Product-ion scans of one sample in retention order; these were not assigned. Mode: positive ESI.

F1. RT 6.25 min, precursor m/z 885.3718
231.1158  10
275.1106  10
287.3249  11
323.2018  10
342.1267  14
351.2139  10
361.0469  10
438.3885  12
483.2731  15
547.2156  13
631.0093  13
765.3437  10
766.0932  11
785.9426  10
825.3502  40
826.3463  10
841.5026  13
885.3760  100

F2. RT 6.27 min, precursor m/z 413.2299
189.0714  10
203.1835  12
207.0310  5
230.1576  11
237.0994  9
261.0081  11
279.1953  10
302.0931  6
313.2263  11
321.2089  7
335.1931  12
359.2390  9
380.1855  5
383.2112  4
387.2624  7
394.2074  9
394.3656  10
413.2320  100

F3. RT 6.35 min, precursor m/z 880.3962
220.1435  6
261.1098  6
318.2222  6
333.1430  6
378.2494  9
402.2580  7
434.1602  6
499.2910  6
501.3539  8
521.2642  7
521.8829  6
603.1415  6
760.3414  11
809.4813  7
820.3656  25
821.3698  20
871.5175  6
880.3993  100

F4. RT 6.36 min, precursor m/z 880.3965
169.1031  5
208.1310  5
351.0023  6
362.9503  5
378.2432  6
451.2834  5
452.2424  5
498.2797  6
526.2263  5
565.0450  5
646.1057  5
700.3558  5
719.7499  5
820.3696  30
821.3704  7
822.3705  7
841.4938  5
880.3939  100

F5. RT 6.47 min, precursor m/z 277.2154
194.0782  4
195.0878  10
224.1290  100

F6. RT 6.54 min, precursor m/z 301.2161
183.1142  19
185.1313  35
187.1116  28
191.1061  23
192.9541  19
193.1273  24
197.1334  52
199.1521  66
201.1673  26
217.1246  44
240.1864  22
241.1936  100
253.1953  28
255.2090  83
256.2140  32
283.2822  19
286.1901  39
301.2115  72

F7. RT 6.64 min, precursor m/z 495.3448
179.0701  9
184.0713  11
203.2032  10
205.1608  9
226.9831  13
243.1387  13
245.0788  10
245.1470  9
251.0316  15
280.1184  10
283.2650  9
298.8745  11
306.9859  9
331.8405  8
343.1862  11
404.2073  9
493.2895  12
495.3428  100

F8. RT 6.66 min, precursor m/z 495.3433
168.8582  18
184.0699  12
205.1600  27
234.1522  11
240.1068  12
327.2005  14
336.1904  12
337.1907  12
347.2313  12
365.0780  21
381.2034  19
392.3376  14
464.1738  18
473.1672  14
477.2248  14
493.2818  11
493.3286  25
495.3389  100

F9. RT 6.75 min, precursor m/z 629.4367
207.0982  7
317.2098  100
318.2105  25
335.2302  4
337.1014  6
351.1866  10
369.1931  11
433.7658  5
627.3927  8

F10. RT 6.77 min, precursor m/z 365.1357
239.2489  13
241.0694  11
243.0941  9
251.0715  14
266.9219  14
268.1832  8
283.9444  11
287.1992  15
358.0408  13
360.2117  12
365.1360  100

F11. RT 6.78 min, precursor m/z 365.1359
199.9673  4
206.1120  4
234.9506  4
238.2506  3
239.0972  7
243.1018  20
267.0850  6
271.0844  6
277.0777  6
284.2881  4
295.2042  4
308.2987  2
317.1991  4
321.1606  5
325.1478  4
330.3083  3
349.6795  3
365.1355  100

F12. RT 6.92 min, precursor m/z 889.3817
204.0632  9
282.2733  7
299.0667  11
309.1972  7
342.0630  10
349.2090  9
404.2703  8
443.2711  9
445.3185  11
614.3441  7
752.2286  8
769.3356  16
770.3274  12
784.4751  9
829.3577  48
843.9725  12
850.4932  9
889.3864  100

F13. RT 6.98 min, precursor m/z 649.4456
181.9529  17
184.0723  12
185.0982  13
291.0292  15
296.9920  18
318.0300  16
333.2180  13
340.6606  15
345.9406  14
364.3588  17
435.6880  19
456.3134  13
468.9487  19
499.0919  17
535.3465  17
610.2233  15
646.5154  13
649.4518  100

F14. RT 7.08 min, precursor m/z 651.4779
181.0272  5
207.0995  100
224.1375  5
245.1427  4
271.1187  4
271.2194  5
313.1216  5
317.1802  5
337.2336  73
338.2380  6
341.1938  5
371.2025  12
381.2819  5
398.6586  4
451.2909  4
587.3997  4
615.2968  6
649.4658  5

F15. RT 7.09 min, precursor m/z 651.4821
207.0986  100
247.1503  15
319.2183  23
335.1919  34
336.1956  18
337.2365  56
338.2368  14
353.2076  29
359.1957  11
369.1843  15
371.2141  18
373.9941  10
377.2319  11
407.2141  11
440.9192  11
481.3214  10
543.1928  12
649.4048  16

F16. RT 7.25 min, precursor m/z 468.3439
188.1479  100
196.1388  89
202.1113  76
218.8965  83
245.1400  65
257.1170  67
262.0020  50
271.0915  60
282.2477  70
289.2172  91
297.2180  100
335.1888  84
337.9265  74
365.2858  60
407.2393  77
409.0875  59
429.2628  55
433.2467  74

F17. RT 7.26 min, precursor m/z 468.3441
171.1138  88
203.1103  84
222.1687  92
241.1207  66
301.0417  66
314.2036  69
321.0842  64
362.0949  100
372.2993  76
385.2919  67
394.3422  82
405.2361  72
407.2356  98
425.0323  60
449.1075  76
451.3188  66
453.3438  61
465.3015  81

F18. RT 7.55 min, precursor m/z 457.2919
175.1443  7
190.1250  8
205.1563  15
208.1312  13
215.1752  7
241.1937  13
258.1565  8
267.1125  7
271.1962  9
273.2689  8
291.1779  12
335.2307  7
369.2366  7
380.4196  8
443.3209  8
454.2948  7
455.3894  10
457.2916  100

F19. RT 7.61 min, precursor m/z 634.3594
189.1589  17
206.1665  22
214.1628  22
215.0980  19
235.1021  19
241.1278  32
260.1633  44
279.1773  29
320.1827  33
349.2382  19
462.2102  23
503.3345  26
574.3354  77
575.3773  19
582.1149  23
631.4617  20
632.4222  26
634.3513  100

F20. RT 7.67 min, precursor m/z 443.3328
183.1199  11
189.1590  5
199.0761  7
199.1097  6
211.1469  5
215.1813  8
223.1438  8
229.1236  5
237.1514  7
245.1494  5
256.1742  5
271.1666  7
272.8994  5
277.1184  5
339.1963  7
379.2958  5
426.3812  5
443.3326  100

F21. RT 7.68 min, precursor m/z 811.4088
173.1428  17
213.0963  17
317.1729  18
357.1974  16
378.2157  16
384.2264  17
463.2847  18
482.3195  19
507.2926  26
651.4044  24
691.3612  18
724.3728  16
751.3898  30
751.4657  27
752.4027  24
764.4974  17
809.4938  16
811.4063  100

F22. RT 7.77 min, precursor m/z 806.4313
184.0706  10
196.1282  14
230.1925  13
249.1601  28
267.0624  10
278.1156  10
279.2314  11
316.0116  12
354.1947  10
355.2103  11
450.2579  11
481.2943  17
536.3242  10
623.4878  13
746.4022  50
747.4070  14
802.4149  12
806.4287  100

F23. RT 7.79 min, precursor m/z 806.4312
184.0787  19
246.1881  14
249.1076  13
291.0104  13
294.1793  11
300.2872  11
313.1962  17
371.2050  13
438.3162  12
492.2726  14
515.1492  11
581.5664  10
708.2069  11
736.3957  10
746.4090  29
747.4082  18
786.5363  10
806.4274  100

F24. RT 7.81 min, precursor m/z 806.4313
184.0718  18
227.1262  11
252.8052  10
307.1537  11
312.1947  22
329.1363  10
349.2035  14
349.2259  10
398.2395  13
481.2995  10
493.3215  9
511.2811  10
575.5076  11
687.4120  12
746.4056  31
747.4169  11
788.9866  10
806.4275  100

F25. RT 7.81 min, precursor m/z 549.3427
203.1138  12
235.1276  13
250.1389  9
251.2167  11
277.2198  10
317.1740  10
393.2461  10
399.2943  10
410.3589  13
423.2027  9
459.2534  10
495.3051  10
513.3303  10
521.2480  14
525.8513  9
531.3369  15
532.3731  11
549.3420  100

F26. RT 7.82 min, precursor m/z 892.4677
221.1239  11
286.1858  11
304.0366  10
376.3120  12
405.2581  10
416.2365  10
417.2387  12
417.2648  13
433.1493  13
477.2830  11
652.3884  10
669.6811  10
749.2506  10
832.4510  14
861.3952  11
889.5775  16
890.7176  11
892.4710  100

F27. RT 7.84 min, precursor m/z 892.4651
211.1434  8
307.2316  12
338.2095  10
341.1604  11
387.2481  8
451.3464  8
458.2498  9
513.3264  9
530.9485  8
599.3054  8
601.2142  9
602.6855  8
708.4224  9
823.5759  8
832.4344  29
833.4506  27
834.4954  9
892.4653  100

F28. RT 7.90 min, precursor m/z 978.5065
325.2560  10
345.1876  9
359.0201  8
359.1541  9
373.2039  11
407.1963  8
424.2446  9
449.3000  9
481.3209  9
543.2955  8
577.5353  11
691.4367  8
752.7946  13
918.4710  18
919.4811  9
923.4428  8
976.5014  10
978.4995  100

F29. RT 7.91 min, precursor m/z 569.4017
249.1420  7
278.1411  7
288.1572  6
289.1646  10
304.9611  7
305.2490  6
335.1886  7
353.2125  8
372.2249  6
387.2008  7
392.2610  11
477.3072  7
523.4816  6
531.3369  9
554.0173  7
567.2514  18
567.5471  7
569.4045  100

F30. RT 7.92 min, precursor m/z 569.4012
225.1635  19
234.1905  18
251.0930  16
288.1174  16
294.1995  15
297.1708  18
298.1664  20
314.1858  14
329.1984  16
363.2122  18
395.4237  19
437.1143  14
452.3902  19
526.3651  16
535.3155  15
540.3047  17
552.4277  15
569.4031  100

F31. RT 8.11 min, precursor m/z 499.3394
188.1182  3
195.0627  4
207.1711  3
211.0987  3
221.0441  7
225.1620  3
266.1359  2
361.2607  3
461.8167  3
465.3044  4
465.3356  3
466.3330  5
469.3236  3
480.9759  3
481.3323  6
496.3562  3
497.3565  10
499.3379  100

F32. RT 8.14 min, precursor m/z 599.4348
319.1924  31
320.1929  8
337.2062  100
338.2087  16
355.2130  12

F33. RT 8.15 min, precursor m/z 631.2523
333.2022  7
413.3098  7
510.2349  6
511.2360  6
533.2614  7
537.2243  100
538.2224  38
539.2451  9
555.2311  16
556.2404  6
570.2299  6
571.2268  7
581.2128  22
582.2180  19
587.2624  32
599.2108  6
629.4398  16
631.2540  15

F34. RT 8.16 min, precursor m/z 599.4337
239.1613  9
253.1506  8
269.2029  8
280.2412  9
284.8561  9
293.1279  9
305.1685  8
307.2339  9
319.1916  21
337.2043  100
338.2147  9
355.2109  29
413.2913  9
483.3396  12
545.3328  8
581.3699  10
597.5551  8
599.4280  11

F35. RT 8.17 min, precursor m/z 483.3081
187.0356  22
229.1160  13
259.1686  19
262.1021  19
286.2545  17
299.1110  15
301.0609  14
316.1482  14
317.2801  13
357.2382  84
370.2215  14
389.3142  14
447.2785  13
447.3112  17
463.3111  30
481.2917  14
481.3277  23
483.3127  100

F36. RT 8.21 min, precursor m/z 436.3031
193.1231  15
203.0795  12
203.1842  13
212.0493  30
225.1446  10
233.2388  12
256.2081  12
259.2384  15
291.2677  13
296.1855  14
324.1758  66
325.1732  11
330.0714  12
337.2028  11
415.2585  16
423.2856  10
434.1710  17
436.3015  100

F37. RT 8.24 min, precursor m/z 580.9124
181.0916  83
188.1122  72
203.1834  70
216.0697  100
226.1341  79
255.2098  77
256.1567  76
295.1479  78
301.2550  93
378.3233  97
379.1756  78
414.7188  68
500.2922  68
505.3260  75
573.8763  89
577.3938  73
578.4047  71
579.3994  87

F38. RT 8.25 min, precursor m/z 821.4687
184.0717  5
199.1471  5
245.1177  3
269.8466  3
275.2075  3
290.9259  3
323.2388  3
330.2574  4
359.2462  5
409.1819  4
469.1997  4
485.4115  4
498.3379  4
529.4119  3
564.5205  4
665.4037  4
819.5316  4
821.4637  100

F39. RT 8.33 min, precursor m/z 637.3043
337.0200  28
338.0271  6
393.0828  40
394.0878  6
469.1189  9
525.1782  60
526.1747  8
550.2551  5
551.2571  8
552.2715  36
553.2746  16
579.2510  7
580.2523  5
581.2420  100
582.2480  35
583.2483  9
637.2963  16

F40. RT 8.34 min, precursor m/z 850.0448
275.1728  5
287.1271  4
300.2849  5
313.2064  5
415.2816  4
471.2802  5
503.3181  5
539.2276  6
575.5005  6
675.9755  4
748.4374  4
751.6217  4
807.9982  100
808.9960  22
810.0098  6
824.4904  4
848.4700  9

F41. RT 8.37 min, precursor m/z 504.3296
190.1237  19
195.1160  5
209.1164  7
216.0991  9
218.1197  7
234.1124  7
236.1305  24
252.1179  6
254.1458  10
332.1819  33
333.1841  7
388.2368  15
392.2068  25
442.2921  5
444.3081  48
445.3090  13
502.3180  8
504.3281  100

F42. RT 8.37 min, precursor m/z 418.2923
171.1223  6
177.0831  6
195.0677  7
207.0670  6
215.1755  6
235.0851  7
237.0992  8
255.1182  5
270.1916  7
306.1663  34
307.1758  9
319.1497  6
340.3164  6
344.8621  7
354.2768  7
398.3260  6
416.4291  7
418.2912  100

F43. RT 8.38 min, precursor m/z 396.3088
182.1106  62
197.1301  38
210.1134  100
223.1496  70
247.1262  85
250.1721  88
252.1863  73
275.2270  92
312.9960  50
379.3051  48
394.1155  56
394.2473  70
394.2686  78

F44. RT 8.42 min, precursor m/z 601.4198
208.1081  20
229.1917  21
305.0962  20
331.2146  20
331.2362  27
367.2649  20
389.2549  62
390.2610  42
409.2673  28
447.2874  100
485.3670  33
491.2708  22
505.3340  47
515.3345  24
521.3993  36
543.3734  47
563.3754  33
599.3690  24

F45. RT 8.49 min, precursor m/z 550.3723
190.1276  58
217.1208  38
225.0407  57
234.1528  33
235.1306  34
258.1505  42
276.1567  100
278.1927  40
285.0122  95
301.2874  32
322.1635  36
355.0699  32
378.2191  50
379.2306  43
434.2926  49
439.2749  34
547.3815  54
550.3710  83

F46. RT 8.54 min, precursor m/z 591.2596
235.1399  4
518.2254  4
531.2374  90
532.2408  25
533.2500  28
534.2668  5
562.2240  5
589.4364  9
591.2556  100

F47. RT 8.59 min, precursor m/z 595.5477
175.1570  7
183.1157  9
205.1197  6
209.1324  6
237.1098  6
247.1256  6
264.1655  6
334.1501  9
343.2687  10
350.1908  8
427.1558  6
462.2577  6
533.2505  53
534.2585  11
577.4359  6
592.2495  10
593.2731  100
595.5518  40

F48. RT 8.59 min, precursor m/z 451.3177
196.1337  11
203.1831  6
292.1458  11
293.1403  12
293.1818  13
297.2336  15
308.2467  12
322.2657  11
337.1596  10
363.1568  13
380.4237  10
394.4553  17
395.4399  15
424.3293  11
435.2419  9
451.3144  100

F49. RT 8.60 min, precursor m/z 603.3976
192.1089  9
217.1340  9
253.1033  10
274.1404  10
321.2143  10
325.2084  14
335.1964  13
339.2198  51
381.2782  9
387.2614  9
390.2044  9
409.2650  10
418.1982  9
538.9977  9
543.3679  21
543.4058  17
544.3788  12
603.3973  100

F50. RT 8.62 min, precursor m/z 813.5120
194.0935  3
311.2898  2
319.0726  3
333.1737  4
353.1688  3
370.1877  3
395.1688  3
418.3342  3
483.3015  3
519.2861  6
520.3049  4
529.3296  3
669.3176  5
756.0157  3
757.5160  3
769.4780  3
811.5591  4
813.5114  100

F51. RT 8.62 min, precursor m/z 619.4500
184.0733  15
203.0690  18
233.1212  15
234.1107  20
250.1542  15
293.1740  14
300.2004  13
315.1114  14
334.0864  20
355.2223  13
376.1895  13
393.2783  16
425.3396  13
577.0247  13
585.3071  16
585.4951  16
617.3375  14
617.4173  100

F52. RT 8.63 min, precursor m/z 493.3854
173.0759  11
216.9233  10
224.0945  15
250.0613  14
306.1254  59
307.1302  15
309.1029  15
339.1888  10
349.1624  10
356.0977  10
362.1877  54
418.2462  16
419.2646  16
420.2503  15
447.3666  11
449.3347  14
451.3175  17
493.3831  100

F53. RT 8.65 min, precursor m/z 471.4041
191.1785  13
211.0523  9
219.1387  7
220.2146  10
250.0658  37
284.0963  10
297.2267  9
306.1246  80
315.2794  8
319.0605  8
353.2795  9
362.1880  100
364.3049  7
365.3261  9
399.3753  9
451.3270  8
452.3499  7
452.3878  9

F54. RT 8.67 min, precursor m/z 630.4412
173.1216  33
213.1140  100
245.0612  46
288.1995  29
297.2452  34
308.1473  82
313.1998  59
389.2525  48
390.2543  53
445.2810  42
447.2981  48
503.3125  35
505.3433  58
506.3393  33
563.3683  44
611.4179  34
621.4214  40
627.4213  58

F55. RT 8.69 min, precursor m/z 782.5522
184.0734  100
201.0351  26
312.1239  9
313.1235  13
320.2544  10
330.1510  7
390.2936  16
404.3092  7
405.3222  8
554.3271  14
582.3607  18
584.3740  8
597.4874  7
599.5007  7
612.3676  13
613.3886  7
614.4012  10
764.5226  9

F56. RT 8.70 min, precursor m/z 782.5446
184.0739  100
185.0793  5
201.0368  24
261.1834  5
295.1154  4
320.2558  12
390.2991  12
391.3014  5
404.3179  14
554.3263  5
582.3641  15
583.3622  9
612.3680  6
613.3911  4
720.4365  4
722.4800  4
780.4338  6
782.5412  27

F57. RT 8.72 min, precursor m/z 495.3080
177.1552  11
203.1796  11
232.9941  11
243.1324  10
251.1276  11
335.1521  11
355.2255  49
356.1615  10
356.2301  11
366.3292  11
397.3217  15
437.2989  14
441.2199  11
461.3087  15
463.2737  10
465.4451  11
492.2555  12
495.3118  100

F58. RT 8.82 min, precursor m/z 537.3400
177.0556  23
195.0636  35
201.0896  17
211.1474  16
213.0797  64
232.1440  23
268.9855  20
299.0580  19
311.2945  18
317.2137  33
385.2650  16
422.3067  14
423.1974  31
458.3913  19
477.3265  84
535.3374  24
535.3893  39
537.3375  100

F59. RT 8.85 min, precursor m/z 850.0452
211.0617  4
333.2620  5
355.2224  4
379.2648  4
397.3496  5
406.3207  4
469.2103  5
603.3679  4
789.4966  4
790.5218  5
793.4842  4
807.9989  100
808.0936  5
808.9966  21
846.6397  7

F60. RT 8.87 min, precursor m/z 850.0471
575.4988  4
610.4569  4
808.0011  100
809.0125  15
848.4910  5

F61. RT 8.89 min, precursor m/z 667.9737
229.0950  32
233.1680  33
237.1341  40
259.1992  34
313.2078  34
371.2228  42
375.1011  36
381.4337  35
389.2549  56
447.2911  53
505.3424  100
563.3706  46
567.2303  37
605.4272  39
623.3746  33
629.4596  39
665.3798  47
665.4286  39

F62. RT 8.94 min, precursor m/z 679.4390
227.1234  2
228.1319  2
374.2376  2
423.1955  6
469.3492  2
486.3005  2
491.3326  12
492.3411  2
505.2769  3
505.3478  8
506.3410  3
523.3240  2
617.4077  2
676.3270  3
676.3963  2
676.4831  2
677.4209  7
679.4369  100

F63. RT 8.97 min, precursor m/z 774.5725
184.0745  74
247.2423  27
257.2225  41
258.2303  30
273.2275  38
274.2264  31
274.2533  93
286.2727  100
290.2468  48
308.2636  30
311.2745  30
350.3061  29
450.3630  37
543.4919  29
561.5059  30
576.4948  42
594.4963  24
599.5081  43

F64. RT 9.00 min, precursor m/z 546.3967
181.0872  25
183.0650  16
191.0664  14
209.0788  18
227.0930  16
241.1255  15
311.2304  21
321.0803  19
393.3411  15
429.3320  14
432.2283  28
432.3177  15
434.2114  15
434.2553  100
435.2577  24
436.2569  14
543.4172  59
544.4293  17

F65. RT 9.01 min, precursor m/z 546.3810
183.0728  4
185.0796  5
191.1431  4
196.1017  5
214.1249  4
223.0602  6
257.1652  4
266.1240  4
377.1911  5
409.0941  4
432.2366  15
434.2495  35
435.2525  5
437.2015  8
490.3195  6
543.4398  5
544.3596  21
546.3730  100

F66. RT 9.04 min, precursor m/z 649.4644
193.1155  17
223.0940  54
224.1046  12
237.1087  100
238.1110  17
251.1235  17
291.1943  12
304.1502  16
309.2017  12
310.2122  12
335.2202  42
456.2911  18
508.3994  12
568.4199  30
569.4288  18
590.4042  67
591.4102  28
647.4091  13

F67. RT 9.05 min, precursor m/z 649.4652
193.1217  19
195.0979  31
223.0895  13
225.1127  16
237.1075  100
241.1080  17
309.2006  12
335.2212  64
336.2187  12
337.2378  14
344.1697  24
456.2875  15
531.3588  12
568.4194  42
590.3994  55
591.4038  21
647.4190  11
647.5443  11

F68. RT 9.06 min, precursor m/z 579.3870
175.1474  6
207.1438  5
209.1502  5
253.2414  5
265.0703  5
294.0945  8
353.1202  7
366.3992  5
373.2032  6
408.4421  5
459.3152  5
465.2478  18
467.2650  26
518.3785  6
576.3984  6
576.4639  5
577.3686  71
579.3873  100

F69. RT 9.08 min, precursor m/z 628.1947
223.0622  26
225.0424  27
227.0352  9
248.1245  13
266.1389  40
267.0015  12
268.9779  9
281.0523  15
285.0090  42
286.0109  17
287.0075  11
299.0612  47
303.0158  14
341.0232  10
355.0698  100
356.0698  20
357.0700  28
359.0300  26

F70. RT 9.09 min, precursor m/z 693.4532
204.1166  15
275.2513  15
324.3300  17
337.2291  19
389.2513  36
399.2310  18
411.2743  25
437.2174  19
505.3443  34
507.3767  15
549.4899  23
550.5380  17
552.5020  26
575.4998  16
619.4225  19
679.4615  15
691.5162  29
693.4507  100

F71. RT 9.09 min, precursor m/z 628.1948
223.0618  43
225.0439  32
248.1298  27
266.1386  39
267.1442  17
268.0013  14
281.0519  22
285.0109  41
293.1730  17
299.0620  53
303.0233  20
341.0168  25
355.0699  100
356.0699  37
359.0306  52
371.1039  15
463.3038  40
464.3134  16

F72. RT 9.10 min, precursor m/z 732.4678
184.0766  9
260.1651  6
306.1707  23
309.2082  5
324.1742  3
335.2163  3
385.0945  3
387.2522  3
536.7636  3
560.3284  5
561.3353  3
573.4893  5
590.5176  3
620.3384  6
672.4401  29
673.4495  19
674.4276  3
732.4680  100

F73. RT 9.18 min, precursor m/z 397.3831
175.1546  13
189.1651  19
201.1626  7
203.1752  9
217.2084  10
225.1282  8
228.9429  8
229.1978  14
231.2132  15
247.2437  6
259.0807  8
291.9743  10
305.2812  9
307.1498  8
358.2389  9
394.8885  6
395.4359  100
397.3857  19

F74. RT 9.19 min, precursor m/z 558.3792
179.0672  11
181.1235  13
197.0765  38
198.0810  17
221.0769  12
234.1125  23
236.1319  10
254.1389  8
290.1330  8
334.1293  25
335.1280  17
386.2267  24
446.2516  98
447.2553  29
448.2646  30
498.3592  10
500.3639  14
558.3768  100

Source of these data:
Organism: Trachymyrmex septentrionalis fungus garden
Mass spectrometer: maXis
Material: fungus garden
Method: C18 reversed phase, ESI, maXis Q-TOF
Extract: dichloromethane/methanol
Title: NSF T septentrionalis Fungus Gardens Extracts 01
